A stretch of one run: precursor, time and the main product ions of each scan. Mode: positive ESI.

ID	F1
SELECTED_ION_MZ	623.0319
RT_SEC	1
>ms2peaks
623.032 / 100;
540.003 / 100;
477.984 / 40;
558.014 / 31;
393.963 / 26;
475.989 / 22;
455.982 / 20;
413.970 / 17;
415.965 / 15;
331.943 / 12;
351.951 / 11;
541.006 / 10;
457.976 / 7;
289.931 / 7;
353.946 / 6;
290.916 / 5;
269.923 / 5;
395.959 / 5;
478.981 / 5;
373.958 / 4;
329.948 / 4;
352.935 / 4;
291.928 / 4;
311.937 / 4;
125.966 / 4;
287.935 / 4

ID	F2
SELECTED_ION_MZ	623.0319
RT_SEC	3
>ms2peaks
623.031 / 100;
540.004 / 75;
477.985 / 33;
558.015 / 26;
393.962 / 20;
475.989 / 18;
455.981 / 15;
541.005 / 10;
415.966 / 9;
413.971 / 9;
351.950 / 7;
331.943 / 7;
333.940 / 5;
289.930 / 4;
457.976 / 4

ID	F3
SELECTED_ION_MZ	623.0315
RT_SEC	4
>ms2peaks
623.032 / 100;
540.002 / 84;
477.986 / 33;
558.015 / 25;
475.990 / 17;
393.964 / 15;
455.982 / 15;
331.944 / 10;
541.004 / 10;
415.966 / 10;
413.972 / 9;
351.952 / 7;
289.931 / 6;
457.980 / 6;
478.981 / 5;
269.922 / 5

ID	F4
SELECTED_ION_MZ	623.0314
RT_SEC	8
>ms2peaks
623.032 / 100;
540.004 / 86;
477.984 / 34;
558.014 / 24;
475.987 / 20;
393.964 / 15;
455.983 / 15;
415.966 / 12;
331.942 / 9;
413.970 / 9;
541.007 / 8;
351.950 / 7;
457.978 / 6;
289.929 / 5;
353.947 / 5

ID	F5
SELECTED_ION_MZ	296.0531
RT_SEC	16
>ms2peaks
104.079 / 100;
86.067 / 22;
236.977 / 20;
161.973 / 17;
116.045 / 12;
242.087 / 9;
296.054 / 8;
117.981 / 7;
259.116 / 6;
70.033 / 6;
260.104 / 5;
105.083 / 4;
193.080 / 4;
198.095 / 3;
230.121 / 3;
232.105 / 3;
114.030 / 3;
211.089 / 3;
214.091 / 2;
163.972 / 2;
97.000 / 2;
164.070 / 2;
128.044 / 2;
144.043 / 2;
194.079 / 2;
166.047 / 2;
224.077 / 2;
114.066 / 2

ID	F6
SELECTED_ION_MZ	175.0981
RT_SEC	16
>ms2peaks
70.033 / 100;
130.073 / 27;
116.045 / 11;
175.100 / 11;
84.051 / 7;
112.060 / 4;
158.073 / 3;
68.018 / 3;
72.049 / 3;
71.019 / 3;
128.084 / 3;
114.073 / 2;
90.052 / 2

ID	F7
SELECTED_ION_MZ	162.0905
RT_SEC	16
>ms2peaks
162.091 / 100;
102.064 / 92;
103.011 / 74;
84.998 / 56;
103.065 / 6;
104.014 / 5;
86.001 / 4;
60.049 / 3;
140.940 / 2

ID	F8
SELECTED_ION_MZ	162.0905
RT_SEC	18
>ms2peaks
162.090 / 100;
102.063 / 85;
103.011 / 67;
84.998 / 61;
120.929 / 4;
60.049 / 4;
103.066 / 4;
84.051 / 3;
138.939 / 3;
86.001 / 3;
98.032 / 2

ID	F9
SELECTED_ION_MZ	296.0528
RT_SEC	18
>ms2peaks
104.079 / 100;
86.067 / 48;
161.973 / 38;
236.976 / 32;
116.044 / 26;
70.033 / 22;
242.086 / 19;
117.978 / 18;
259.114 / 17;
260.099 / 15;
296.053 / 13;
144.040 / 10;
230.122 / 9;
154.064 / 9;
193.079 / 8;
214.090 / 8;
128.045 / 7;
198.092 / 7;
72.049 / 7;
127.014 / 6;
232.103 / 6;
212.110 / 5;
162.054 / 5;
105.081 / 5;
211.090 / 5;
165.067 / 5;
163.970 / 5;
258.117 / 5

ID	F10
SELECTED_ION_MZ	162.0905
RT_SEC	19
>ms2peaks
162.090 / 100;
102.063 / 95;
103.011 / 74;
84.999 / 58;
84.015 / 7;
60.049 / 4;
138.941 / 2;
103.067 / 2;
98.030 / 2;
58.033 / 2;
86.004 / 1;
91.027 / 1;
104.015 / 1;
84.053 / 1;
160.064 / 1;
144.077 / 1;
120.930 / 1

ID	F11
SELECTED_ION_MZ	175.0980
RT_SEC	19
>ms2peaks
70.033 / 100;
130.073 / 20;
128.082 / 12;
116.044 / 10;
84.050 / 9;
110.070 / 5;
175.098 / 4;
98.033 / 3;
158.073 / 3;
71.037 / 3;
71.017 / 3;
112.060 / 2;
130.096 / 2;
68.016 / 2;
86.031 / 2;
87.016 / 2;
73.992 / 2;
113.046 / 2;
111.074 / 1;
72.048 / 1;
91.025 / 1;
114.028 / 1;
93.043 / 1;
67.022 / 1;
82.036 / 1;
131.078 / 1;
88.048 / 1;
80.019 / 1

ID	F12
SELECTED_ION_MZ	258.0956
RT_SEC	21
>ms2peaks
124.014 / 100;
124.975 / 32;
104.080 / 22;
184.054 / 18;
86.067 / 8;
125.017 / 6;
166.042 / 5;
98.956 / 5;
258.097 / 2;
84.998 / 1;
78.003 / 1;
80.019 / 1;
115.013 / 1

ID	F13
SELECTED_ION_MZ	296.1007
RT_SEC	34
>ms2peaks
186.072 / 100;
232.081 / 40;
204.084 / 33;
120.055 / 31;
250.092 / 26;
158.075 / 21;
187.075 / 11;
91.025 / 11;
103.027 / 10;
84.015 / 9;
119.048 / 7;
168.060 / 7;
131.026 / 6;
166.063 / 6;
144.058 / 6;
234.096 / 5;
107.022 / 5;
184.056 / 5;
233.084 / 4;
130.040 / 4;
205.087 / 3;
230.123 / 3;
132.056 / 3;
84.999 / 3;
251.095 / 3;
262.092 / 3;
214.069 / 2;
141.047 / 2

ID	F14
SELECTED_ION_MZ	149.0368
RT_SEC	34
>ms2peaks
103.027 / 100;
77.008 / 44;
105.018 / 37;
95.021 / 25;
79.024 / 22;
84.014 / 13;
104.031 / 11;
93.041 / 9;
91.024 / 9;
107.024 / 8;
78.012 / 6;
85.019 / 3;
119.045 / 2;
102.017 / 2

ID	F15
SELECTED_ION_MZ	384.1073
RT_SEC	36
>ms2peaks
252.058 / 100;
162.056 / 19;
234.046 / 15;
192.033 / 13;
136.038 / 11;
188.038 / 10;
253.061 / 9;
206.049 / 8;
220.102 / 6;
384.107 / 4;
158.096 / 3;
202.090 / 2;
148.039 / 2;
235.049 / 2;
163.059 / 2;
189.040 / 1;
120.054 / 1;
184.077 / 1;
193.036 / 1;
90.026 / 1

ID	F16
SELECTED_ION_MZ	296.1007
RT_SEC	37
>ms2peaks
186.072 / 100;
232.081 / 38;
204.084 / 34;
158.075 / 24;
250.092 / 23;
120.055 / 22;
91.026 / 13;
103.027 / 11;
187.075 / 11;
84.015 / 8;
119.048 / 8;
168.060 / 7;
131.026 / 6;
234.097 / 5;
144.057 / 5;
107.023 / 5;
184.056 / 4;
233.084 / 4;
166.065 / 4;
130.040 / 4;
132.056 / 3;
205.087 / 3;
251.096 / 3;
214.069 / 3;
84.999 / 3;
159.078 / 3;
230.123 / 2;
169.045 / 2

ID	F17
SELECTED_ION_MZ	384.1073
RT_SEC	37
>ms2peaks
252.058 / 100;
162.056 / 23;
234.047 / 15;
192.033 / 14;
136.038 / 11;
206.049 / 10;
253.061 / 10;
188.038 / 9;
384.107 / 3;
158.096 / 3;
220.101 / 3;
235.048 / 2;
163.058 / 2;
202.090 / 1;
254.064 / 1;
193.036 / 1;
148.039 / 1;
112.086 / 1;
189.040 / 1

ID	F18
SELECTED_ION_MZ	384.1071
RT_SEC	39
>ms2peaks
252.058 / 100;
162.056 / 19;
234.046 / 15;
192.033 / 13;
188.037 / 11;
136.038 / 10;
253.061 / 10;
206.049 / 10;
384.107 / 4;
158.096 / 3;
148.039 / 2;
163.059 / 2;
235.048 / 2;
254.062 / 1;
112.085 / 1;
189.040 / 1;
193.036 / 1

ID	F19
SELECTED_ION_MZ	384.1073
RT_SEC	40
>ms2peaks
252.058 / 100;
162.056 / 22;
192.033 / 15;
234.046 / 14;
188.037 / 13;
136.038 / 13;
206.049 / 11;
253.061 / 11;
384.106 / 3;
148.039 / 2;
163.058 / 2;
158.095 / 2;
193.036 / 2;
235.049 / 2;
189.039 / 2;
254.063 / 2;
207.052 / 1;
137.039 / 1

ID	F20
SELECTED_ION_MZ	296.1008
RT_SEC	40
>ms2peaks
186.072 / 100;
232.080 / 37;
204.084 / 30;
250.092 / 21;
120.055 / 21;
158.074 / 20;
91.025 / 12;
103.027 / 10;
187.075 / 10;
84.015 / 9;
119.047 / 7;
168.059 / 6;
107.022 / 4;
131.025 / 4;
184.057 / 4;
144.058 / 4;
205.087 / 4;
130.041 / 4;
233.084 / 4;
84.998 / 3;
234.095 / 3;
251.095 / 3;
214.069 / 3;
230.121 / 3;
166.065 / 2;
141.046 / 2;
132.056 / 2;
159.078 / 2

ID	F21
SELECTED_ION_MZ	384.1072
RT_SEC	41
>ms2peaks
252.058 / 100;
162.056 / 23;
234.046 / 15;
192.033 / 15;
188.037 / 14;
136.038 / 13;
253.060 / 11;
206.049 / 10;
384.107 / 3;
148.039 / 2;
163.058 / 2;
235.048 / 2;
189.040 / 2;
193.036 / 1;
254.062 / 1;
216.034 / 1;
207.051 / 1

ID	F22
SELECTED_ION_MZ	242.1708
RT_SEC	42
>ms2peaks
141.079 / 100;
225.143 / 99;
113.081 / 68;
197.146 / 56;
152.121 / 42;
84.051 / 31;
112.049 / 22;
86.067 / 20;
113.008 / 17;
169.076 / 14;
170.084 / 13;
85.010 / 9;
242.170 / 9;
226.146 / 9;
180.118 / 8;
114.017 / 7;
112.085 / 7;
129.077 / 7;
142.080 / 5;
198.149 / 5;
95.022 / 4;
153.125 / 4;
158.095 / 4;
110.043 / 3;
96.053 / 3;
187.056 / 3;
181.121 / 2;
120.057 / 2

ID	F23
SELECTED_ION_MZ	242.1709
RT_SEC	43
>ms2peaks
141.079 / 100;
225.143 / 91;
113.081 / 77;
197.146 / 50;
152.121 / 44;
84.051 / 35;
86.067 / 25;
112.049 / 25;
113.008 / 17;
170.084 / 14;
169.076 / 14;
85.010 / 12;
114.015 / 12;
242.171 / 11;
226.146 / 8;
180.119 / 8;
142.081 / 6;
129.077 / 5;
198.150 / 5;
95.020 / 5;
110.044 / 4;
114.083 / 4;
112.086 / 4;
96.052 / 3;
153.124 / 3;
114.065 / 3;
158.096 / 3;
124.049 / 3

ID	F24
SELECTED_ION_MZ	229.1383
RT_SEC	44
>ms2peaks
84.999 / 100;
70.034 / 16;
116.045 / 11;
86.067 / 10;
144.079 / 5;
173.060 / 5;
84.051 / 5;
86.003 / 3;
158.062 / 2;
229.140 / 2;
129.050 / 2;
110.044 / 2;
168.059 / 1;
71.039 / 1;
183.068 / 1;
120.055 / 1;
187.100 / 1

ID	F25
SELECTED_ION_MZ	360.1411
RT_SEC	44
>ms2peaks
84.999 / 100;
145.026 / 89;
127.015 / 65;
129.078 / 33;
110.045 / 29;
97.000 / 28;
163.039 / 26;
109.002 / 24;
84.051 / 22;
156.054 / 22;
158.097 / 17;
70.034 / 13;
358.189 / 12;
183.094 / 10;
86.066 / 9;
340.177 / 9;
115.014 / 9;
116.045 / 9;
294.169 / 9;
99.016 / 9;
312.183 / 9;
245.095 / 8;
341.181 / 8;
136.053 / 7;
146.030 / 7;
81.002 / 7;
91.010 / 7;
201.108 / 7

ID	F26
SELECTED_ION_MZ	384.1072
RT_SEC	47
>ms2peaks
252.058 / 100;
162.056 / 20;
234.046 / 15;
192.033 / 14;
136.038 / 12;
188.038 / 12;
253.061 / 11;
206.049 / 10;
384.107 / 3;
148.039 / 2;
163.059 / 2;
235.049 / 2;
189.041 / 1;
254.063 / 1;
193.035 / 1

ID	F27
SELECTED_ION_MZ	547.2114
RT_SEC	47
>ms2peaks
188.051 / 100;
205.079 / 21;
189.055 / 14;
146.037 / 13;
159.070 / 4;
206.083 / 3;
144.057 / 3;
132.056 / 1;
118.040 / 1;
147.040 / 1;
190.057 / 1

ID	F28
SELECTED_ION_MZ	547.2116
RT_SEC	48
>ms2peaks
188.051 / 100;
205.079 / 22;
146.037 / 14;
189.055 / 14;
159.070 / 4;
206.083 / 3;
144.057 / 3;
132.056 / 1;
118.039 / 1;
147.040 / 1;
190.058 / 1

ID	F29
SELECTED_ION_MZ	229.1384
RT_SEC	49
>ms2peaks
84.999 / 100;
116.044 / 69;
86.067 / 48;
70.034 / 40;
144.078 / 11;
173.060 / 5;
158.060 / 5;
69.038 / 4;
84.052 / 4;
117.046 / 4;
229.137 / 4;
183.072 / 4;
156.058 / 3;
171.082 / 3;
110.044 / 3;
168.059 / 3;
144.045 / 3;
187.101 / 3;
170.039 / 3;
129.051 / 2;
167.040 / 2;
172.077 / 2;
71.036 / 2;
185.090 / 2;
145.055 / 2;
98.948 / 2;
130.041 / 2;
186.092 / 2

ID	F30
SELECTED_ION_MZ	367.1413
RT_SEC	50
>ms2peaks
188.051 / 100;
146.037 / 67;
229.081 / 39;
144.058 / 36;
156.059 / 31;
130.041 / 28;
332.103 / 26;
168.060 / 17;
170.039 / 16;
218.049 / 15;
258.098 / 15;
183.072 / 15;
132.056 / 14;
276.110 / 12;
303.122 / 11;
172.040 / 11;
189.055 / 10;
118.039 / 9;
202.067 / 8;
147.040 / 7;
230.068 / 6;
349.130 / 6;
184.056 / 6;
240.086 / 5;
145.059 / 5;
159.070 / 5;
331.120 / 5;
198.073 / 4

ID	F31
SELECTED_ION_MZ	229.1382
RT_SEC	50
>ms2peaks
116.045 / 100;
86.067 / 77;
70.033 / 56;
84.999 / 49;
183.072 / 10;
84.051 / 8;
69.038 / 8;
156.058 / 8;
158.064 / 5;
167.051 / 4;
229.140 / 4;
168.061 / 3;
120.054 / 3;
186.094 / 3;
157.063 / 3;
170.070 / 3;
71.040 / 3;
144.079 / 3;
87.071 / 2;
173.059 / 2;
117.048 / 2;
144.044 / 2;
138.984 / 2;
110.047 / 2;
86.003 / 2;
129.082 / 2;
169.057 / 2;
98.031 / 2

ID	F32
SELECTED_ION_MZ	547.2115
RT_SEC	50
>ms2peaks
188.051 / 100;
205.079 / 23;
189.055 / 14;
146.037 / 14;
159.070 / 3;
144.058 / 3;
206.082 / 3;
147.041 / 2;
132.057 / 2

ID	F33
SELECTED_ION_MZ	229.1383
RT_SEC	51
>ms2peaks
116.045 / 100;
70.033 / 72;
86.067 / 65;
84.998 / 15;
158.060 / 9;
156.059 / 8;
183.071 / 5;
168.058 / 5;
110.045 / 4;
229.138 / 4;
187.103 / 3;
167.051 / 3;
169.053 / 3;
117.047 / 3;
84.050 / 3;
69.038 / 3;
171.084 / 2;
144.047 / 2;
129.045 / 2;
212.100 / 2;
132.056 / 2;
172.079 / 2;
129.077 / 2;
170.077 / 2;
140.998 / 1;
95.031 / 1;
120.053 / 1;
147.037 / 1

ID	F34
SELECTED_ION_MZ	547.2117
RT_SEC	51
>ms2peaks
188.051 / 100;
205.079 / 22;
189.055 / 14;
146.037 / 14;
159.070 / 4;
206.082 / 3;
144.058 / 3;
132.056 / 2;
147.041 / 1;
118.039 / 1;
190.058 / 1

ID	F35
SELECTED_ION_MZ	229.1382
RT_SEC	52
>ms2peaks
116.045 / 100;
70.033 / 71;
86.067 / 70;
158.062 / 11;
69.038 / 10;
84.999 / 7;
156.058 / 6;
168.060 / 4;
183.073 / 4;
120.056 / 4;
110.045 / 3;
187.104 / 3;
87.069 / 3;
71.037 / 3;
170.077 / 3;
117.045 / 3;
171.083 / 2;
84.051 / 2;
172.077 / 2;
229.135 / 2;
144.045 / 2;
169.056 / 2;
186.003 / 2;
212.108 / 2;
72.050 / 2;
143.049 / 2;
167.052 / 2;
129.080 / 2

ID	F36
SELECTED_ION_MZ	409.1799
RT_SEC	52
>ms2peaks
188.051 / 100;
146.037 / 27;
205.079 / 14;
189.054 / 12;
144.057 / 6;
159.070 / 5;
147.040 / 3;
132.056 / 2;
206.082 / 2;
170.039 / 2;
118.040 / 2

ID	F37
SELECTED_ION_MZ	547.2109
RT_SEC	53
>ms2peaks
188.051 / 100;
205.079 / 22;
189.055 / 14;
146.037 / 12;
159.069 / 4;
206.081 / 2;
144.058 / 2;
147.041 / 2;
118.039 / 1;
190.057 / 1;
132.057 / 1;
170.039 / 1

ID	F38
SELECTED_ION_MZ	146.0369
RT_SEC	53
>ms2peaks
91.025 / 100;
117.032 / 73;
118.039 / 69;
143.050 / 39;
144.057 / 39;
115.028 / 26;
90.017 / 9;
92.028 / 8;
116.030 / 7;
89.009 / 7;
119.042 / 7;
142.042 / 5;
127.030 / 5;
65.008 / 4;
128.029 / 3;
129.029 / 3;
84.015 / 2;
84.049 / 2;
126.021 / 2;
77.008 / 2;
105.019 / 1;
101.011 / 1;
103.026 / 1;
113.007 / 1;
130.039 / 1

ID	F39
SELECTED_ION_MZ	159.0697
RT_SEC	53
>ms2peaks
117.031 / 100;
130.040 / 91;
115.028 / 68;
132.056 / 66;
112.086 / 45;
142.042 / 30;
159.070 / 17;
131.046 / 15;
118.037 / 13;
116.025 / 12;
143.048 / 10;
140.025 / 9;
105.043 / 8;
133.060 / 8;
113.087 / 7;
91.024 / 6;
103.026 / 5;
90.018 / 5;
157.055 / 5;
95.057 / 4;
89.009 / 4;
141.032 / 4;
106.040 / 3;
104.023 / 2;
146.036 / 2;
69.037 / 2;
145.030 / 1;
110.948 / 1

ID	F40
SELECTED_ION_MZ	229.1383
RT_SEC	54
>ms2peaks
116.045 / 100;
86.067 / 51;
70.033 / 47;
158.062 / 8;
168.060 / 7;
156.058 / 6;
183.072 / 6;
69.038 / 6;
185.087 / 4;
117.047 / 4;
172.080 / 4;
144.046 / 3;
186.002 / 3;
129.044 / 3;
170.074 / 3;
167.990 / 3;
171.084 / 3;
87.071 / 2;
120.056 / 2;
72.050 / 2;
187.105 / 2;
84.052 / 2;
186.094 / 2;
84.998 / 2;
145.057 / 2;
143.046 / 1;
121.050 / 1;
212.095 / 1

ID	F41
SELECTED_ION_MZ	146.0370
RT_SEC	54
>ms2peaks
91.025 / 100;
117.032 / 88;
118.039 / 71;
144.057 / 43;
143.049 / 39;
115.028 / 23;
116.032 / 10;
92.029 / 10;
89.009 / 6;
127.030 / 6;
119.042 / 6;
142.042 / 6;
90.017 / 5;
128.027 / 4;
65.005 / 4;
84.014 / 3;
84.051 / 3;
146.036 / 3;
129.033 / 2;
105.016 / 2;
113.002 / 1;
103.029 / 1;
77.008 / 1

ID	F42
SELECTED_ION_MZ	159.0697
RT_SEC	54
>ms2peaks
117.031 / 100;
130.041 / 93;
132.057 / 80;
115.028 / 71;
142.042 / 37;
112.086 / 32;
159.069 / 16;
131.047 / 14;
116.026 / 13;
143.048 / 12;
118.036 / 9;
140.026 / 8;
91.024 / 6;
105.042 / 6;
103.027 / 6;
133.060 / 6;
157.054 / 5;
113.089 / 4;
90.017 / 3;
141.034 / 3;
119.045 / 2;
89.010 / 2;
132.020 / 2;
95.057 / 2;
104.023 / 2;
95.020 / 1;
77.007 / 1;
106.039 / 1

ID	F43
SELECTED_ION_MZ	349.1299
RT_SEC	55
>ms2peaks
188.051 / 100;
146.037 / 71;
144.057 / 35;
156.058 / 22;
130.040 / 19;
229.081 / 16;
170.038 / 11;
183.070 / 11;
168.061 / 10;
332.103 / 10;
205.079 / 9;
118.039 / 9;
132.057 / 8;
147.048 / 8;
189.060 / 8;
159.070 / 8;
129.079 / 7;
276.111 / 7;
258.096 / 7;
70.034 / 6;
84.051 / 6;
230.064 / 6;
184.056 / 5;
130.061 / 5;
172.045 / 5;
182.040 / 5;
202.068 / 5;
303.123 / 5

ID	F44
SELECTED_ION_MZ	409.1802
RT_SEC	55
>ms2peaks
188.051 / 100;
146.037 / 30;
205.079 / 14;
189.055 / 13;
144.058 / 6;
159.070 / 6;
147.041 / 3;
118.039 / 3;
170.040 / 2;
132.056 / 2;
206.083 / 2;
190.057 / 1

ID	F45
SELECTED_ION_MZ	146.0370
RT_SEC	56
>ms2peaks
91.025 / 100;
117.032 / 75;
118.039 / 70;
144.057 / 38;
143.050 / 37;
115.028 / 21;
90.018 / 10;
116.031 / 8;
92.029 / 8;
89.009 / 8;
142.041 / 7;
119.042 / 6;
127.030 / 5;
146.039 / 4;
129.031 / 4;
65.007 / 4;
128.027 / 3;
84.014 / 2;
103.027 / 2;
77.008 / 1;
144.027 / 1;
86.066 / 1;
84.050 / 1

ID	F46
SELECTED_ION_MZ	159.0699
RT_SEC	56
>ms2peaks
117.031 / 100;
130.040 / 89;
132.056 / 76;
115.028 / 67;
142.042 / 31;
112.085 / 30;
159.070 / 18;
131.047 / 14;
143.048 / 14;
118.036 / 13;
140.025 / 12;
116.025 / 9;
91.025 / 8;
105.042 / 7;
103.027 / 7;
133.061 / 7;
157.053 / 4;
113.089 / 3;
90.018 / 3;
95.057 / 3;
104.021 / 3;
141.031 / 3;
132.023 / 3;
144.052 / 2;
89.010 / 2;
128.025 / 1;
77.007 / 1;
69.037 / 1

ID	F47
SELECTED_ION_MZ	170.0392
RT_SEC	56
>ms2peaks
115.028 / 100;
170.039 / 36;
142.041 / 21;
116.028 / 10;
141.034 / 5;
143.045 / 3;
112.086 / 3;
140.026 / 2;
89.009 / 1

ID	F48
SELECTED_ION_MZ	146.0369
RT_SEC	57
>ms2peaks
91.025 / 100;
117.031 / 85;
118.039 / 79;
144.057 / 40;
143.050 / 38;
115.028 / 28;
92.029 / 9;
116.032 / 9;
90.018 / 9;
89.009 / 6;
128.025 / 6;
127.029 / 5;
65.006 / 5;
142.040 / 5;
119.043 / 4;
146.038 / 3;
129.029 / 2;
84.014 / 2;
103.027 / 2;
86.067 / 2;
84.049 / 2;
77.009 / 1;
126.021 / 1;
130.034 / 1

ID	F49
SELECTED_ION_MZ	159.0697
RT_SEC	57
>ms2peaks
130.041 / 100;
117.031 / 92;
132.057 / 80;
115.028 / 72;
142.042 / 32;
112.086 / 28;
159.070 / 16;
140.026 / 13;
143.047 / 12;
131.046 / 12;
116.026 / 12;
105.043 / 10;
118.035 / 10;
133.060 / 7;
103.027 / 5;
157.055 / 5;
132.021 / 3;
91.025 / 3;
90.017 / 3;
89.009 / 3;
95.023 / 2;
84.050 / 2;
141.036 / 2;
77.008 / 2;
95.057 / 2;
144.052 / 2;
79.024 / 2;
93.027 / 2

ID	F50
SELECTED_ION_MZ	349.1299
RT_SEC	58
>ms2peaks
188.051 / 100;
146.037 / 74;
156.058 / 40;
144.056 / 25;
168.059 / 19;
130.040 / 18;
118.040 / 15;
132.055 / 14;
170.038 / 14;
229.080 / 13;
189.058 / 12;
84.050 / 12;
183.072 / 12;
129.079 / 11;
147.052 / 10;
70.034 / 10;
184.057 / 9;
205.080 / 9;
332.104 / 9;
159.069 / 9;
120.054 / 9;
172.041 / 8;
202.065 / 8;
258.098 / 7;
86.066 / 6;
182.041 / 6;
276.108 / 6;
170.075 / 5

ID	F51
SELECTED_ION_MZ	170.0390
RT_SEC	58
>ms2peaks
115.028 / 100;
170.039 / 44;
142.042 / 25;
116.028 / 7;
141.035 / 5;
140.026 / 3;
89.009 / 3;
143.044 / 2;
112.084 / 2

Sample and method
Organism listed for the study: Several mushrooms species
MS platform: impact HD
Study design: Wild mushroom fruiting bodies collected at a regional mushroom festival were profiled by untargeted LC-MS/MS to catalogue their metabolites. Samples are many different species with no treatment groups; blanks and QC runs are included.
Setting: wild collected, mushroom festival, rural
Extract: methanol
Material: mushroom fruiting body tissue
Study: Mount Pisgah Mushrooms 2019 Samples
